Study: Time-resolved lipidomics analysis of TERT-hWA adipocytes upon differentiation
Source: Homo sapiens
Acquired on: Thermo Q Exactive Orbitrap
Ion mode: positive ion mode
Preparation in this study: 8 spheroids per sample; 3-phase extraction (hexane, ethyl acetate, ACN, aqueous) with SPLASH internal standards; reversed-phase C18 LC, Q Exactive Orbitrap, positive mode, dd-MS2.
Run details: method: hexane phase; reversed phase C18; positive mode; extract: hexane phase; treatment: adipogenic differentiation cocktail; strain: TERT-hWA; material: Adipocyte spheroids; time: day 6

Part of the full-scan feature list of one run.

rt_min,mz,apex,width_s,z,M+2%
19.96,400.8279,6.4e4,43,-,-
19.96,450.3581,6.4e4,40,-,-
19.96,470.8127,5.9e4,19,-,-
19.96,349.0605,5.8e4,24,-,-
19.96,331.2231,5.7e4,54,-,-
19.96,293.1734,5.7e4,27,-,-
19.96,267.1207,4.9e4,22,-,-
19.96,563.8220,4.7e4,27,-,-
20.00,815.7849,1.3e5,13,1,-
20.00,1128.8023,1.2e5,24,1,-
20.00,829.6696,1.1e5,24,-,-
20.00,577.5393,1.0e5,48,-,-
20.00,838.8392,1.0e5,829,-,-
20.00,422.3268,8.7e4,509,-,-
20.00,469.3297,7.4e4,40,-,-
20.00,465.3778,6.0e4,49,-,-
20.00,274.2016,5.2e4,24,-,-
20.05,702.8645,2.1e5,896,-,-
20.05,917.7563,1.1e5,21,-,-
20.05,583.3782,8.5e4,481,-,-
20.05,567.3220,7.2e4,46,-,-
20.05,295.2118,5.5e4,40,-,-
20.05,300.2171,4.7e4,19,-,-
20.09,270.9780,6.3e4,46,-,-
20.09,260.1940,6.3e4,322,-,-
20.14,916.8331,2.3e5,19,1,-
20.14,874.7158,2.0e5,19,-,-
20.14,782.7240,1.9e5,21,1,-
20.14,976.8315,1.3e5,46,-,-
20.14,1015.7144,8.6e4,11,-,-
20.14,310.9130,6.3e4,75,-,-
20.14,311.2563,5.9e4,40,-,-
20.14,590.3975,5.2e4,29,-,-
20.18,937.7002,1.1e5,16,-,-
20.18,1083.7044,7.3e4,16,-,-
20.18,388.2545,6.8e4,172,-,-
20.23,915.8186,8.1e4,21,-,-
20.23,368.4254,5.7e4,32,-,-
20.23,286.2380,5.6e4,569,-,-
20.23,420.9685,5.6e4,48,-,-
20.27,268.2122,1.6e5,956,-,-
20.27,987.8190,7.8e4,11,-,-
20.27,908.7655,6.7e4,16,-,-
20.27,301.1620,6.4e4,453,-,-
20.27,272.2587,6.0e4,54,-,-
20.31,891.8189,2.5e5,48,-,-
20.31,911.6840,1.9e5,16,1,-
20.31,938.8161,1.4e5,38,1,-
20.31,938.7020,1.1e5,24,1,-
20.31,646.4602,9.2e4,132,-,-
20.31,751.5633,7.8e4,56,-,-
20.31,594.6020,5.9e4,29,-,-
20.36,577.5186,1.7e5,16,-,-
20.36,1057.6877,1.7e5,16,-,-
20.36,989.6993,1.6e5,16,1,-
20.36,550.4919,1.3e5,22,-,-
20.36,1047.6579,7.9e4,13,-,-
20.36,462.1472,7.8e4,351,-,-
20.36,271.2268,7.7e4,32,-,-
20.36,332.3312,5.8e4,46,-,-
20.40,829.9050,2.1e5,14,1,-
20.40,831.7419,1.5e5,13,1,-
20.40,352.3062,1.0e5,974,-,-
20.40,441.7884,8.7e4,314,-,-
20.40,984.8955,7.8e4,13,-,-
20.45,827.7861,2.1e5,14,-,-
20.45,812.7723,1.8e5,14,-,-
20.45,1038.7153,1.6e5,11,-,-
20.45,970.7268,1.5e5,14,1,-
20.49,892.7111,1.8e5,16,1,-
20.54,892.8313,2.3e5,16,1,-
20.54,1186.8784,9.3e4,11,1,-
20.54,355.2891,6.1e4,32,-,-
20.54,400.2334,5.7e4,51,-,-
20.58,713.5581,1.2e5,16,-,-
20.58,299.2582,7.6e4,57,-,-
20.58,295.2118,7.0e4,22,-,-
20.58,262.0505,5.8e4,19,-,-
20.63,736.5432,1.1e5,27,-,-
20.63,1055.9008,8.0e4,11,-,-
20.63,283.2264,5.5e4,56,-,-
20.67,735.5392,1.3e5,16,-,-
20.72,957.7890,2.4e5,43,1,-
20.72,817.6700,2.3e5,16,1,-
20.72,909.7318,2.0e5,22,1,-
20.72,460.3065,5.4e4,24,-,-
20.72,841.6697,5.4e4,24,-,-
20.72,468.8156,5.3e4,32,-,-
20.72,317.3051,5.1e4,35,-,-
20.72,799.6806,5.0e4,22,-,-
20.76,921.7325,2.4e5,32,-,-
20.76,420.9686,5.6e4,22,-,-
20.81,355.2819,4.7e4,30,-,-
20.85,978.8491,1.2e5,40,1,-
20.85,919.7735,1.2e5,35,1,-
20.85,422.3269,8.5e4,105,-,-
20.85,414.1836,7.4e4,105,-,-
20.85,304.3002,5.8e4,13,-,-
20.85,751.5637,5.4e4,11,-,-
20.90,914.8182,2.4e5,48,-,-
20.90,852.7153,9.7e4,40,-,-
20.90,481.2848,7.4e4,32,-,-
20.90,415.2727,6.8e4,38,-,-
20.94,815.7115,1.2e5,35,-,-
20.94,495.8345,5.8e4,24,-,-
20.94,311.1470,5.1e4,16,-,-
20.99,576.5360,2.2e5,105,-,-
20.99,554.4632,9.3e4,27,-,-
20.99,465.3776,6.0e4,118,-,-
20.99,349.0603,5.4e4,24,-,-
20.99,709.5163,4.9e4,16,-,-
21.03,940.8345,1.8e5,22,1,29
21.03,857.7015,1.6e5,16,1,-
21.03,851.7078,1.2e5,48,-,-
21.03,945.7892,1.1e5,11,-,-
21.03,896.8015,6.1e4,35,-,-
21.03,563.8221,5.2e4,22,-,-
21.08,332.9994,5.0e4,38,-,-
21.08,276.2173,4.8e4,22,-,-
21.12,261.1312,7.6e4,627,-,-
21.12,973.7632,6.7e4,32,-,-
21.12,389.2542,6.2e4,81,-,-
21.17,975.7607,1.8e5,19,1,-
21.17,972.8970,1.6e5,19,1,-
21.17,902.9117,1.5e5,14,-,-
21.17,958.8805,1.5e5,22,1,-
21.17,902.7252,1.3e5,16,1,-
21.17,638.6571,7.2e4,94,-,-
21.21,915.8216,1.6e5,43,-,-
21.21,603.5356,1.4e5,24,1,-
21.21,944.8656,1.2e5,19,1,-
21.21,750.7944,9.1e4,1006,-,-
21.26,902.7448,1.2e5,16,-,-
21.26,816.7150,6.7e4,14,-,-
21.26,252.1809,5.9e4,86,-,-
21.30,694.8329,9.5e4,652,-,-
21.30,479.3936,7.7e4,110,-,-
21.35,577.5194,2.1e5,24,-,-
21.35,918.8463,2.0e5,40,1,-
21.35,939.7163,1.0e5,11,-,-
21.35,966.7364,7.2e4,13,-,-
21.35,422.2902,4.7e4,16,-,-
21.39,876.7316,2.0e5,19,-,-
21.39,366.2641,9.7e4,256,-,-
21.39,271.2270,5.3e4,59,-,-
21.44,400.2335,5.7e4,32,-,-
21.53,959.8054,1.8e5,37,1,-
21.53,980.8629,7.5e4,78,1,-
21.53,480.1586,4.9e4,40,-,-
21.57,920.8651,1.4e5,19,1,-
21.57,893.8346,8.8e4,35,-,-
21.57,881.8278,7.0e4,13,-,-
21.57,551.5023,6.7e4,24,-,-
21.57,288.2255,6.3e4,62,-,-
21.57,288.1808,5.0e4,70,-,-
21.57,304.3003,4.6e4,43,-,-
21.62,851.7216,7.0e4,13,-,-
21.62,338.2692,6.5e4,102,-,-
21.62,937.7626,6.5e4,13,-,-
21.62,855.8288,6.3e4,13,-,-
21.62,368.2920,6.2e4,67,-,-
21.62,268.1755,5.7e4,19,-,-
21.62,351.9121,5.4e4,24,-,-
21.62,762.8209,5.1e4,21,-,-
21.62,356.3892,4.9e4,29,-,-
21.62,330.3005,4.8e4,24,-,-
21.66,352.2482,8.7e4,285,-,-
21.66,709.8263,7.8e4,364,-,-
21.66,943.8525,6.6e4,13,-,-
21.70,949.7650,9.5e4,27,-,-
21.75,866.8116,1.2e5,46,-,-
21.75,562.5210,4.7e4,19,-,-
21.75,277.1422,4.4e4,19,-,-
21.79,278.1318,5.2e4,40,-,-
21.79,332.0060,4.9e4,37,-,-
21.84,378.9007,9.2e4,912,-,-
21.84,283.1517,5.4e4,54,-,-
21.84,326.2691,4.7e4,29,-,-
21.84,327.1421,4.4e4,24,-,-
21.84,709.5167,4.4e4,16,-,-
21.88,911.7479,1.2e5,24,1,-
21.88,362.7597,4.7e4,24,-,-
21.88,385.2924,4.3e4,29,-,-
21.93,317.1153,1.4e5,97,-,-
21.93,267.1208,5.6e4,72,-,-
21.93,513.3722,4.6e4,21,-,-
21.97,570.4377,1.7e5,43,-,-
21.97,285.1313,4.9e4,43,-,-
22.01,481.2852,8.2e4,51,-,-
22.01,843.7431,8.1e4,32,1,-
22.01,446.8885,6.6e4,333,-,-
22.01,272.2588,5.9e4,80,-,-
22.01,389.2547,5.2e4,16,-,-
22.01,332.3317,4.6e4,32,-,-
22.06,951.7798,2.6e5,19,1,-
22.06,268.1760,4.6e4,13,-,-
22.10,351.0997,1.4e5,97,-,-
22.10,686.4403,7.0e4,91,-,-
22.10,429.3195,5.7e4,75,-,-
22.10,271.0333,5.4e4,27,-,-
22.10,352.9826,4.9e4,32,-,-
22.10,351.9127,4.5e4,19,-,-
22.15,961.8217,1.9e5,19,1,-
22.20,393.2980,2.2e5,56,-,-
22.20,372.1366,5.5e4,29,-,-
22.24,422.8824,2.6e5,378,-,-
22.24,431.9179,9.5e4,805,-,-
22.24,942.8497,8.6e4,46,-,-
22.24,286.2381,6.4e4,725,-,-
22.29,342.8691,2.4e5,720,-,-
22.29,546.8322,1.9e5,370,-,-
22.29,933.8638,1.3e5,38,-,-
22.29,548.8292,1.3e5,370,-,-
22.29,828.8119,9.8e4,271,-,-
22.29,901.8062,6.1e4,16,-,-
22.29,330.3007,5.9e4,48,-,-
22.29,355.2893,5.9e4,37,-,-
22.29,497.8316,5.1e4,19,-,-
22.29,787.8429,5.1e4,30,-,-
22.33,388.3427,2.6e5,879,-,-
22.33,478.8446,2.6e5,383,-,-
22.33,696.6078,2.4e5,29,-,-
22.33,692.8357,2.3e5,928,-,-
22.33,300.2901,1.6e5,1315,-,-
22.33,505.8639,1.5e5,378,-,-
22.33,480.8416,1.5e5,399,-,-
22.33,616.8166,1.3e5,341,-,-
22.33,257.1908,1.2e5,162,-,-
22.33,982.8803,1.0e5,32,1,-
22.33,468.8157,9.6e4,671,-,-
22.33,301.2887,9.5e4,11,-,-
22.33,402.8249,9.3e4,712,-,-
22.33,563.3705,9.0e4,258,-,-
22.33,299.2738,8.5e4,11,-,-
22.33,326.2542,7.4e4,881,-,-
22.33,538.8006,6.7e4,329,-,-
22.37,459.3030,2.5e5,722,1,-
22.37,287.2736,2.3e5,16,-,-
22.37,658.6524,2.1e5,16,1,-
22.37,259.2424,1.8e5,13,-,-
22.37,490.8701,1.7e5,375,-,-
22.37,363.2528,1.5e5,671,-,-
22.37,273.2579,1.5e5,13,-,-
22.37,558.8579,1.4e5,359,-,-
22.37,313.2893,1.4e5,13,-,-
22.37,403.2332,1.4e5,801,-,-
22.37,1025.9902,1.1e5,13,-,-
22.37,298.3472,9.9e4,1312,-,-
22.37,429.4093,9.9e4,13,-,-
22.37,363.9302,8.8e4,853,-,-
22.37,470.4360,8.4e4,11,-,-
22.37,420.9688,8.3e4,335,-,-
22.37,719.8549,7.6e4,724,-,-
22.37,273.1390,7.4e4,1307,-,-
22.37,563.8225,7.1e4,326,-,-
22.37,371.8851,6.9e4,276,-,-
22.37,434.7809,6.8e4,67,-,-
22.37,400.2335,6.7e4,53,-,-
22.37,536.8037,6.4e4,378,-,-
22.37,271.2272,6.4e4,24,-,-
22.37,606.7881,6.3e4,241,-,-
22.37,422.2904,6.3e4,474,-,-
22.37,476.4184,6.1e4,13,-,-
22.37,326.3422,5.4e4,212,-,-
22.37,682.4881,5.2e4,19,-,-
22.42,314.2693,2.0e5,392,-,-
22.42,412.8538,2.0e5,380,-,-
22.42,515.8925,1.6e5,946,-,-
22.42,433.3319,1.5e5,626,-,-
22.42,925.7636,1.4e5,35,1,-
22.42,573.8509,1.1e5,383,-,-
22.42,344.1048,1.1e5,956,-,-
22.42,253.2164,8.9e4,814,-,-
22.42,684.8043,8.6e4,373,-,-
22.42,295.2119,7.5e4,16,-,-
22.42,439.8726,6.2e4,300,-,-
22.46,679.6279,1.4e5,24,-,-
22.46,626.8452,1.1e5,984,-,-
22.46,651.8676,9.0e4,802,-,-
22.46,270.9781,7.2e4,359,-,-
22.46,499.9056,7.2e4,317,-,-
22.46,604.7909,6.6e4,313,-,-
22.46,379.2530,6.3e4,30,-,-
22.46,488.3955,5.7e4,13,-,-
22.46,267.2322,5.6e4,56,-,-
22.46,773.2753,5.2e4,16,-,-
22.46,291.8719,5.2e4,19,-,-
22.46,974.8142,4.9e4,40,-,-
22.51,583.8798,1.7e5,689,-,-
22.51,760.8230,1.5e5,982,-,-
22.51,944.8646,1.5e5,21,1,-
22.51,697.6113,1.1e5,29,-,-
22.51,386.1518,1.1e5,1178,-,-
22.51,306.2428,8.4e4,489,-,-
22.51,631.8100,6.2e4,247,-,-
22.51,754.3387,6.1e4,29,-,-
22.51,322.2228,5.1e4,24,-,-
22.51,304.3004,5.0e4,100,-,-
22.51,308.2075,4.7e4,70,-,-
22.55,614.8196,1.5e5,373,-,-
22.55,383.3315,1.3e5,70,-,-
22.55,777.8137,5.5e4,56,-,-
22.55,368.2649,5.0e4,35,-,-
22.55,317.1941,4.9e4,21,-,-
22.60,324.2749,1.6e5,958,-,-
22.60,559.5184,1.4e5,248,1,-
22.60,818.7822,7.3e4,205,-,-
22.60,762.8217,5.1e4,64,-,-
22.60,674.7759,4.9e4,27,-,-
22.64,899.7478,1.8e5,19,1,-
22.64,682.8071,1.2e5,931,-,-
22.64,414.1838,6.0e4,291,-,-
22.64,429.8444,5.7e4,56,-,-
22.68,394.3015,5.9e4,273,-,-
22.68,305.2457,5.3e4,56,-,-
22.73,464.3743,1.9e5,1304,1,-
22.73,961.8227,6.8e4,13,-,-
22.73,896.8004,6.3e4,89,-,-
22.73,325.2211,6.0e4,172,-,-
22.73,752.7917,5.7e4,197,-,-
22.73,359.2054,5.6e4,175,-,-
22.77,829.7288,4.9e4,38,-,-
22.77,429.3200,3.9e4,19,-,-
22.82,918.8499,1.6e5,37,1,-
22.82,923.8073,9.1e4,22,1,-
22.86,873.7327,8.5e4,14,-,-
22.86,666.6886,4.5e4,19,-,-
22.86,464.2929,4.3e4,16,-,-
22.91,372.0665,7.2e4,262,-,-
22.91,557.4464,5.7e4,121,-,-
22.91,310.9134,4.8e4,40,-,-
22.91,402.3585,4.6e4,44,-,-
22.91,332.3317,4.5e4,16,-,-
22.91,736.5446,4.0e4,22,-,-
22.95,984.8971,1.4e5,24,1,46
22.95,989.8532,7.9e4,19,1,-
22.95,979.8111,6.3e4,11,-,-
22.95,325.1631,4.5e4,54,-,-
23.00,274.1651,5.2e4,35,-,-
23.00,497.3985,4.4e4,22,-,-
23.04,434.7809,5.3e4,140,-,-
23.09,892.8339,1.0e5,43,1,-
23.09,897.7903,6.5e4,16,-,-
23.09,898.7941,6.3e4,27,-,-
23.13,570.4374,1.8e5,260,-,-
23.13,708.5131,6.4e4,156,-,-
23.13,274.1888,4.4e4,25,-,-
23.18,374.0635,8.0e4,233,-,-
23.18,462.1474,8.0e4,169,-,-
23.18,321.2410,5.1e4,81,-,-
23.22,317.1154,1.6e5,262,-,-
23.22,953.7948,6.5e4,19,-,-
23.22,276.2176,5.6e4,52,-,-
23.22,325.1993,4.9e4,169,-,-
23.22,335.2563,4.5e4,14,-,-
23.22,463.1316,4.0e4,25,-,-
23.27,368.4258,4.9e4,49,-,-
23.27,507.8605,4.0e4,22,-,-
23.32,320.2438,4.4e4,33,-,-
23.36,866.8204,5.5e4,11,-,-
23.36,305.2456,4.0e4,30,-,-
23.41,267.2321,4.8e4,51,-,-
23.41,389.2546,4.4e4,38,-,-
23.41,519.3609,4.4e4,19,-,-
23.41,311.2204,4.4e4,43,-,-
23.45,754.3385,4.3e4,14,-,-
23.50,362.7596,7.5e4,164,-,-
23.50,316.2124,5.1e4,57,-,-
23.50,674.7757,4.3e4,30,-,-
23.50,567.5746,4.3e4,25,-,-
23.54,911.8053,1.9e5,19,1,-
23.54,308.9408,4.4e4,16,-,-
23.59,363.3111,4.3e4,27,-,-
23.59,761.2218,4.2e4,19,-,-
23.59,701.2562,3.9e4,24,-,-
23.63,777.8137,5.0e4,103,-,-
23.72,430.2443,9.8e4,257,-,-
23.72,330.1703,4.9e4,70,-,-
23.72,339.1419,4.6e4,30,-,-
23.72,773.2757,4.4e4,22,-,-
23.72,338.3422,3.7e4,24,-,-
23.77,520.4376,5.6e4,105,-,-
23.81,986.9127,2.5e5,19,1,26
23.81,991.8678,1.5e5,19,1,-
23.81,351.0998,1.4e5,254,-,-
23.81,355.2820,6.1e4,97,-,-
23.81,289.1777,4.9e4,57,-,-
23.86,880.8340,2.1e5,22,1,-
23.86,885.7903,1.1e5,22,-,-
23.86,283.1756,4.8e4,11,-,-
23.86,402.3584,4.7e4,43,-,-
23.86,372.1364,4.4e4,13,-,-
23.86,702.5370,4.3e4,24,-,-
23.86,298.2462,4.2e4,41,-,-
23.90,309.1679,4.4e4,83,-,-
23.90,287.9619,4.3e4,46,-,-
23.90,334.1864,4.3e4,22,-,-
23.90,349.2372,4.2e4,94,-,-
23.95,577.5396,8.1e4,380,-,-
23.99,672.7784,5.0e4,16,-,-
